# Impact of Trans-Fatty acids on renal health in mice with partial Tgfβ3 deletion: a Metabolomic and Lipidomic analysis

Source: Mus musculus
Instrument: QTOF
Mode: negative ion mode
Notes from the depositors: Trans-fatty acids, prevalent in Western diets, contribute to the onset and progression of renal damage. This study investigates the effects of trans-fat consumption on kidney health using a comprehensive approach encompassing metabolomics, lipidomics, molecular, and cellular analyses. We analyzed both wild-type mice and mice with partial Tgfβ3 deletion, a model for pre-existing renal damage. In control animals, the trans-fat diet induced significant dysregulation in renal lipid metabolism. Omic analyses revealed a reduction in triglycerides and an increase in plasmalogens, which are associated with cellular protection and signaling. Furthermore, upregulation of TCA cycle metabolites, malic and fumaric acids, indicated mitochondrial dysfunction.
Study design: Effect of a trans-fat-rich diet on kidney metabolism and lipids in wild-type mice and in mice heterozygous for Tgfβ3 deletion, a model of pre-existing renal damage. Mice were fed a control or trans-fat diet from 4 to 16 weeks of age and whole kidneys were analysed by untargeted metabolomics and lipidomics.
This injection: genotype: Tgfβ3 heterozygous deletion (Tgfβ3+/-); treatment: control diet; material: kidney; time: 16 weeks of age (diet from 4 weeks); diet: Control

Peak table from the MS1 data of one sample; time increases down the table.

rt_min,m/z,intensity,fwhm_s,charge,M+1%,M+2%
10.20,763.512,1.4e3,69,-,-,-
10.20,925.545,1.2e3,86,-,-,-
10.21,895.585,1.4e3,21,-,-,-
10.23,915.525,1.4e3,26,1,60,-
10.23,926.569,1.2e3,22,-,-,-
10.25,762.508,2.6e3,72,-,-,-
10.26,570.236,2.4e3,14,-,-,-
10.26,572.232,1.9e3,14,1,34,-
10.28,901.545,5.7e3,24,-,-,-
10.28,561.338,4.8e3,13,1,33,-
10.28,535.342,1.5e3,12,-,-,-
10.30,580.262,2.5e3,14,1,43,40
10.30,860.565,1.2e3,45,-,-,-
10.31,1086.679,3.9e3,13,1,59,21
10.33,902.551,3.3e3,24,-,-,-
10.35,1040.673,1.5e3,13,1,63,-
10.36,851.563,2.7e3,33,-,-,-
10.36,744.048,1.7e3,154,-,-,-
10.36,725.122,1.6e3,147,-,-,-
10.36,831.093,1.6e3,236,-,-,-
10.38,824.527,1.5e3,161,-,-,-
10.40,738.508,3.1e3,39,-,-,-
10.40,248.962,1.6e3,174,-,-,-
10.41,814.105,1.2e3,238,-,-,-
10.43,754.076,3.6e3,242,-,-,-
10.45,850.559,4.6e3,36,-,-,-
10.45,677.499,1.6e3,22,-,-,-
10.45,739.516,1.5e3,27,-,-,-
10.46,755.506,2.4e3,16,-,-,-
10.46,888.588,1.2e3,85,1,54,-
10.48,264.966,5.1e3,239,-,-,-
10.48,740.519,1.2e3,23,-,-,-
10.50,745.049,1.1e3,156,-,-,-
10.51,754.502,5.0e3,18,-,-,-
10.51,800.136,1.6e3,156,-,-,-
10.53,383.353,1.2e3,17,-,-,-
10.56,329.030,3.8e3,150,-,-,-
10.56,724.492,1.2e3,30,-,-,-
10.58,1038.657,3.9e3,13,1,63,-
10.58,1084.663,3.9e3,13,1,65,-
10.58,801.136,1.3e3,148,-,-,-
10.58,376.951,1.1e3,73,-,-,-
10.60,752.487,4.8e3,15,-,-,-
10.61,503.066,1.7e3,149,-,-,-
10.65,804.542,4.3e3,57,-,-,-
10.65,753.491,2.6e3,12,-,-,-
10.66,1225.742,4.1e3,12,1,63,35
10.66,1271.747,2.9e3,12,1,66,29
10.66,293.987,2.4e3,230,-,-,-
10.68,812.540,3.8e3,31,-,-,-
10.68,787.509,2.1e3,36,-,-,-
10.68,329.960,1.2e3,17,-,-,-
10.70,719.534,5.1e3,20,1,48,-
10.70,252.997,3.9e3,156,-,-,-
10.70,356.030,2.6e3,147,-,-,-
10.71,732.562,1.6e3,13,1,52,-
10.73,802.527,1.3e3,31,-,-,-
10.75,294.994,5.3e3,234,-,-,-
10.75,788.523,2.9e3,49,1,56,-
10.75,805.548,2.2e3,42,-,-,-
10.75,778.563,1.6e3,19,1,58,-
10.76,786.501,3.5e3,41,-,-,-
10.76,758.533,2.4e3,19,1,45,-
10.78,810.527,3.2e3,36,-,-,-
10.81,757.521,1.3e3,35,-,-,-
10.83,903.558,2.0e3,30,1,52,-
10.83,355.987,1.6e3,166,-,-,-
10.83,785.481,1.3e3,34,-,-,-
10.83,920.561,1.2e3,46,-,-,-
10.85,841.540,2.2e3,26,-,-,-
10.85,930.520,1.3e3,13,1,56,-
10.86,180.986,3.7e3,8,-,-,-
10.86,577.085,1.3e3,152,-,-,-
10.86,975.522,1.3e3,12,1,66,-
10.88,784.478,2.2e3,33,-,-,-
10.88,1151.705,1.7e3,11,1,61,-
10.90,840.538,3.8e3,23,-,-,-
10.90,990.597,2.6e3,13,1,59,-
10.90,808.477,1.3e3,18,-,-,-
10.90,255.943,1.3e3,68,-,-,-
10.90,735.505,1.2e3,17,-,-,-
10.91,818.067,2.5e3,152,-,-,-
10.91,811.531,1.8e3,43,-,-,-
10.91,912.583,1.5e3,27,-,-,-
10.91,330.031,1.2e3,151,-,-,-
10.93,764.522,2.8e3,63,1,47,-
10.93,746.046,1.4e3,79,-,-,-
10.95,820.064,1.9e3,152,-,-,-
10.95,226.967,1.2e3,316,-,-,-
10.96,824.511,3.4e3,36,1,55,-
10.96,887.584,2.3e3,35,-,-,-
10.98,846.583,4.3e3,35,-,-,-
10.98,129.880,1.4e3,118,-,-,-
11.01,776.488,2.4e3,17,1,60,-
11.01,181.926,1.9e3,154,-,-,-
11.03,799.140,1.9e3,146,-,-,-
11.03,819.067,1.6e3,154,-,-,-
11.03,849.510,1.6e3,24,-,-,-
11.05,844.567,4.5e3,114,1,52,-
11.05,886.580,3.8e3,39,-,-,-
11.06,847.586,2.2e3,36,1,42,-
11.08,653.498,1.1e3,27,-,-,-
11.10,829.542,1.3e3,29,-,-,-
11.11,1136.655,2.8e3,12,1,64,25
11.11,822.536,1.7e3,33,1,56,-
11.13,846.500,5.7e3,17,1,49,54
11.13,226.998,1.9e3,151,-,-,-
11.13,1121.579,1.5e3,13,1,74,-
11.13,940.567,1.4e3,14,1,56,-
11.15,828.550,1.9e3,71,-,-,-
11.15,877.434,1.3e3,15,-,-,-
11.15,892.571,1.2e3,99,1,59,-
11.16,807.538,1.7e3,52,1,69,-
11.16,158.893,1.2e3,231,-,-,-
11.18,878.437,1.5e3,11,1,50,-
11.20,828.095,5.0e3,239,-,-,-
11.20,864.538,4.5e3,28,-,-,-
11.20,830.094,3.1e3,231,-,-,-
11.23,842.517,4.0e3,14,-,-,-
11.23,890.473,3.7e3,26,-,-,-
11.23,958.461,1.3e3,34,1,82,-
11.25,841.503,5.3e3,19,-,-,-
11.25,881.524,2.9e3,29,1,61,26
11.25,265.972,2.5e3,237,-,-,-
11.25,413.003,1.5e3,235,-,-,-
11.25,914.479,1.3e3,27,-,-,-
11.26,913.463,1.5e3,31,-,-,-
11.26,762.568,1.3e3,14,-,-,-
11.28,891.478,3.9e3,26,1,45,34
11.28,876.499,2.2e3,26,1,51,-
11.28,827.530,2.1e3,64,-,-,-
11.28,875.512,1.6e3,27,-,-,-
11.30,797.517,2.9e3,24,-,-,-
11.30,627.500,1.3e3,14,-,-,-
11.30,164.895,1.2e3,250,-,-,-
11.33,682.057,1.8e3,233,-,-,-
11.33,164.929,1.2e3,85,-,-,-
11.35,735.520,1.7e3,24,-,-,-
11.36,949.508,1.2e3,36,1,61,-
11.38,960.531,2.5e3,13,1,39,-
11.40,974.602,4.9e3,15,1,59,21
11.40,860.609,3.8e3,18,1,54,23
11.40,896.590,2.3e3,18,1,45,37
11.40,608.038,1.6e3,232,-,-,-
11.40,1027.512,1.4e3,12,1,69,-
11.43,959.526,3.2e3,15,-,-,-
11.43,221.971,1.2e3,12,-,-,-
11.46,282.011,1.5e3,153,-,-,-
11.50,714.552,2.1e3,13,1,39,-
11.51,760.558,3.3e3,12,1,45,-
11.51,339.988,2.6e3,232,-,-,-
11.51,822.553,1.2e3,18,-,-,-
11.51,805.529,1.2e3,10,-,-,-
11.53,738.508,2.7e3,18,1,57,-
11.55,554.480,1.2e3,14,-,-,-
11.56,870.584,3.5e3,64,1,56,-
11.56,236.950,1.2e3,43,-,-,-
11.58,681.059,2.1e3,237,-,-,-
11.58,737.501,1.3e3,14,-,-,-
11.60,899.528,5.4e3,18,1,59,-
11.60,765.574,4.7e3,23,1,43,-
11.60,295.992,1.7e3,230,-,-,-
11.60,145.897,1.3e3,262,-,-,-
11.63,736.493,3.2e3,13,-,-,-
11.63,534.020,1.9e3,230,-,-,-
11.63,803.513,1.3e3,24,-,-,-
11.66,444.021,1.2e3,229,-,-,-
11.68,679.515,3.6e3,24,1,41,-
11.68,802.515,2.3e3,16,-,-,-
11.70,794.528,5.1e3,22,-,-,-
11.70,606.039,4.8e3,232,-,-,-
11.70,778.432,1.9e3,23,1,52,-
11.71,855.502,1.3e3,17,-,-,-
11.71,768.403,1.2e3,21,1,55,-
11.73,596.011,2.0e3,119,-,-,-
11.73,748.550,1.4e3,4,-,-,-
11.73,239.904,1.2e3,17,-,-,-
11.80,842.545,1.9e3,31,-,-,-
11.81,370.003,2.5e3,230,-,-,-
11.83,219.968,2.1e3,235,-,-,-
11.83,225.917,1.4e3,157,-,-,-
11.83,872.594,1.2e3,61,-,-,-
11.85,771.535,3.4e3,19,1,32,-
11.85,460.002,2.3e3,161,-,-,-
11.85,677.500,1.8e3,28,1,48,-
11.85,117.931,1.2e3,259,-,-,-
11.85,726.508,1.2e3,19,-,-,-
11.86,180.918,1.4e3,154,-,-,-
11.88,385.981,4.8e3,227,-,-,-
11.88,465.921,1.2e3,150,-,-,-
11.88,598.008,1.2e3,150,-,-,-
11.90,375.951,4.4e3,122,-,-,-
11.90,129.976,1.2e3,49,-,-,-
11.93,328.956,3.7e3,63,1,34,-
11.93,256.935,1.7e3,54,-,-,-
11.93,448.977,1.6e3,123,-,-,-
11.93,340.985,1.3e3,230,-,-,-
11.93,748.512,1.2e3,31,-,-,-
11.95,352.860,2.2e3,10,-,-,-
11.95,430.007,1.9e3,220,-,-,-
11.95,822.559,1.4e3,29,-,-,-
11.95,311.962,1.3e3,183,-,-,-
11.95,844.547,1.2e3,8,-,-,-
11.96,459.004,3.7e3,153,-,-,-
11.96,255.010,3.3e3,153,-,-,-
11.96,533.022,2.7e3,225,-,-,-
11.98,299.936,4.2e3,147,-,-,-
11.98,381.987,2.8e3,229,-,-,-
11.98,521.993,2.5e3,122,1,41,-
11.98,721.526,2.2e3,17,1,56,-
11.98,301.932,1.5e3,129,-,-,-
11.98,686.477,1.4e3,17,1,52,-
11.98,160.842,1.3e3,348,-,-,-
12.00,127.870,4.8e3,152,-,-,-
12.00,254.937,3.9e3,147,-,-,-
12.00,357.027,1.8e3,57,-,-,-
12.00,449.972,1.8e3,53,-,-,-
12.01,255.942,1.2e3,45,-,-,-
12.03,447.976,3.8e3,149,-,-,-
12.03,374.955,2.6e3,52,-,-,-
12.05,523.989,1.4e3,54,-,-,-
12.06,310.965,2.1e3,238,-,-,-
12.06,330.954,1.8e3,65,-,-,-
12.06,672.027,1.2e3,142,-,-,-
12.08,220.976,4.4e3,236,-,-,-
12.08,429.048,2.2e3,151,-,-,-
12.08,765.527,1.7e3,17,-,-,-
12.08,746.046,1.3e3,44,1,60,-
12.08,878.087,1.2e3,134,-,-,-
12.08,394.891,1.1e3,128,-,-,-
12.10,693.471,2.8e3,17,1,46,-
12.10,812.548,2.3e3,14,-,-,-
12.10,698.557,2.3e3,13,1,54,-
12.11,670.030,1.7e3,149,-,-,-
12.11,376.951,1.3e3,67,-,-,-
12.13,764.527,3.1e3,16,-,-,-
12.13,352.859,2.3e3,12,-,-,-
12.15,808.515,2.2e3,22,1,38,-
12.15,1047.937,1.2e3,164,-,-,-
12.16,743.487,1.4e3,31,1,56,-
12.18,597.485,3.4e3,15,1,44,-
12.18,909.580,1.9e3,12,1,63,-
12.18,659.354,1.5e3,10,-,-,-
12.18,258.916,1.1e3,44,-,-,-
12.20,669.383,5.4e3,17,-,-,-
12.20,534.489,3.6e3,15,1,42,-
12.20,570.466,3.0e3,16,1,42,40
12.20,763.511,1.2e3,31,-,-,-
12.20,310.931,1.2e3,61,-,-,-
12.21,867.521,3.7e3,32,1,64,24
12.23,671.382,2.4e3,16,1,42,-
12.23,759.565,1.2e3,12,1,74,-
12.25,807.509,3.7e3,27,-,-,-
12.25,670.386,2.4e3,17,-,-,-
12.28,680.058,3.5e3,238,-,-,-
12.30,851.561,3.0e3,37,-,-,-
12.30,844.518,1.6e3,38,-,-,-
12.31,650.460,2.2e3,19,1,46,-
12.31,1050.442,1.3e3,46,-,-,-
12.31,123.005,1.3e3,196,-,-,-
12.33,648.482,4.8e3,14,1,39,-
12.33,659.513,1.6e3,13,-,-,-
12.33,677.416,1.2e3,17,-,-,-
12.33,837.536,1.1e3,21,-,-,-
12.35,662.432,3.6e3,13,1,41,69
12.35,843.516,3.0e3,48,-,-,-
12.35,983.461,2.5e3,36,-,-,-
12.35,818.552,1.9e3,22,-,-,-
12.35,947.501,1.3e3,46,-,-,-
12.36,764.550,3.9e3,24,1,51,-
12.36,829.096,3.6e3,236,-,-,-
12.36,1450.134,3.4e3,17,1,96,49
12.36,1028.460,1.7e3,34,-,-,-
12.36,1019.510,1.6e3,31,1,55,-
12.36,888.496,1.3e3,27,-,-,-
12.36,1009.422,1.3e3,28,-,-,-
12.38,848.496,2.3e3,19,-,-,-
12.38,890.492,2.0e3,22,1,75,-
12.40,915.476,5.3e3,29,1,42,20
12.40,895.497,4.8e3,26,-,-,-
12.40,960.475,4.8e3,26,1,83,37
12.40,951.525,4.0e3,34,1,56,-
12.40,945.509,3.4e3,23,1,78,-
12.40,861.544,2.8e3,23,1,53,66
12.40,906.538,2.1e3,26,-,-,-
12.40,1029.466,2.1e3,30,-,-,-
12.40,832.523,1.5e3,23,-,-,-
12.40,889.497,1.3e3,33,-,-,-
12.41,982.455,2.3e3,36,-,-,-
12.41,842.494,2.3e3,22,-,-,-
12.41,1051.448,1.5e3,36,1,58,-
12.41,846.486,1.3e3,36,-,-,-
12.41,864.493,1.2e3,15,-,-,-
12.43,879.514,4.8e3,24,1,29,-
12.43,914.470,2.6e3,29,-,-,-
12.43,897.494,2.1e3,25,1,62,-
12.43,600.520,1.3e3,14,-,-,-
12.43,808.529,1.1e3,29,-,-,-
12.45,847.490,3.5e3,27,-,-,-
12.45,791.588,1.4e3,22,-,-,-
12.46,896.498,2.2e3,24,-,-,-
12.46,829.501,2.0e3,29,-,-,-
12.46,910.476,1.4e3,33,-,-,-
12.46,907.540,1.4e3,29,-,-,-
12.46,142.897,1.3e3,251,-,-,-
12.46,805.561,1.2e3,13,-,-,-
12.48,1013.495,1.6e3,37,-,-,-
12.48,984.465,1.3e3,45,-,-,-
12.51,667.412,1.5e3,13,-,-,-
12.51,552.500,1.2e3,10,-,-,-
12.53,828.479,1.5e3,19,-,-,-
12.53,598.503,1.5e3,16,1,50,-
12.55,568.495,3.5e3,12,1,39,-
12.55,822.540,3.4e3,21,1,49,-
12.55,796.533,2.9e3,29,1,41,-
12.56,795.519,5.2e3,32,-,-,-
12.56,827.533,1.5e3,70,1,48,-
12.58,888.119,1.8e3,152,-,-,-
12.58,221.975,1.2e3,5,-,-,-
12.66,949.505,4.9e3,16,1,61,-
12.66,1017.490,1.4e3,19,1,63,-
12.68,981.444,1.8e3,16,-,-,-
12.68,980.442,1.3e3,17,-,-,-
12.70,804.483,3.2e3,17,-,-,-
12.70,714.498,1.5e3,18,-,-,-
12.71,818.555,1.2e3,12,-,-,-
12.73,770.508,4.2e3,15,-,-,-
12.75,719.486,3.5e3,27,-,-,-
12.75,869.550,1.5e3,24,-,-,-
12.76,794.533,2.6e3,14,-,-,-
12.78,752.534,2.8e3,35,-,-,-
12.78,901.509,2.7e3,20,1,51,-
12.78,256.954,1.3e3,76,-,-,-
12.78,933.443,1.1e3,16,-,-,-
12.80,1024.431,1.2e3,21,1,103,90
12.80,987.474,1.2e3,21,-,-,-
12.80,294.182,1.1e3,18,-,-,-
12.81,956.438,1.6e3,16,-,-,-
12.83,1002.440,1.5e3,18,1,63,-
12.83,841.524,1.5e3,24,-,-,-
12.85,993.490,1.7e3,18,1,67,-
12.88,957.443,2.3e3,18,1,50,-
12.90,818.520,1.8e3,33,-,-,-
12.93,770.525,4.6e3,12,-,-,-
12.93,607.040,2.4e3,232,-,-,-
12.93,804.509,2.2e3,14,1,82,-
12.93,875.147,1.2e3,103,-,-,-
12.96,977.021,1.8e3,12,2,95,-
12.96,894.583,1.4e3,33,2,83,-
12.98,849.548,5.0e3,42,-,-,-
13.01,724.492,1.2e3,18,-,-,-
13.03,806.537,3.1e3,23,-,-,-
13.03,256.934,1.5e3,46,-,-,-
13.05,301.932,1.3e3,63,-,-,-
13.06,837.546,1.9e3,23,-,-,-
13.08,328.957,2.5e3,62,1,33,51
13.08,420.844,1.2e3,53,-,-,-
13.08,878.585,1.2e3,43,2,60,-
13.10,373.955,5.5e3,60,-,-,-
13.10,768.498,1.6e3,19,-,-,-
13.11,127.870,4.0e3,51,-,-,-
13.11,375.951,2.6e3,51,-,-,-
13.11,199.900,2.3e3,70,-,-,-
13.11,180.900,1.2e3,42,-,-,-
13.11,746.046,1.2e3,61,-,-,-
13.13,694.481,3.8e3,13,1,40,-
13.13,1012.042,1.4e3,13,2,88,-
13.13,873.158,1.3e3,69,-,-,-
13.15,788.532,4.8e3,23,1,39,-
13.15,854.496,2.7e3,19,-,-,-
13.15,166.866,1.4e3,66,-,-,-
13.16,892.086,2.3e3,68,1,77,82
13.18,898.559,3.1e3,26,1,65,-
13.18,126.881,2.4e3,65,-,-,-
13.20,125.873,5.6e3,60,-,-,-
13.20,812.541,2.9e3,26,-,-,-
13.20,869.538,2.4e3,17,-,-,-
13.20,797.536,2.0e3,34,1,68,-
13.20,892.562,1.6e3,19,-,-,-
13.20,855.499,1.6e3,22,-,-,-
13.20,874.143,1.3e3,154,-,-,-
13.20,248.963,1.3e3,56,-,-,-
13.21,793.504,4.8e3,22,1,51,-
13.21,818.567,1.6e3,11,-,-,-
13.23,162.893,2.3e3,255,-,-,-
13.23,239.905,1.3e3,110,-,-,-
13.25,871.653,1.2e3,30,-,-,-
13.26,689.495,3.5e3,19,1,33,-
13.26,907.532,3.1e3,30,1,60,-
13.26,890.115,1.2e3,183,-,-,-
13.30,942.546,2.0e3,24,1,62,-
13.33,201.897,1.3e3,68,-,-,-
13.36,813.491,1.8e3,22,-,-,-
13.36,878.522,1.7e3,13,-,-,-
13.36,954.484,1.2e3,19,-,-,-
13.36,889.120,1.2e3,137,-,-,-
13.40,747.512,4.0e3,20,-,-,-
13.40,906.110,1.3e3,81,-,-,-
13.41,661.370,3.1e3,13,1,44,72
13.41,895.593,2.7e3,19,1,68,-
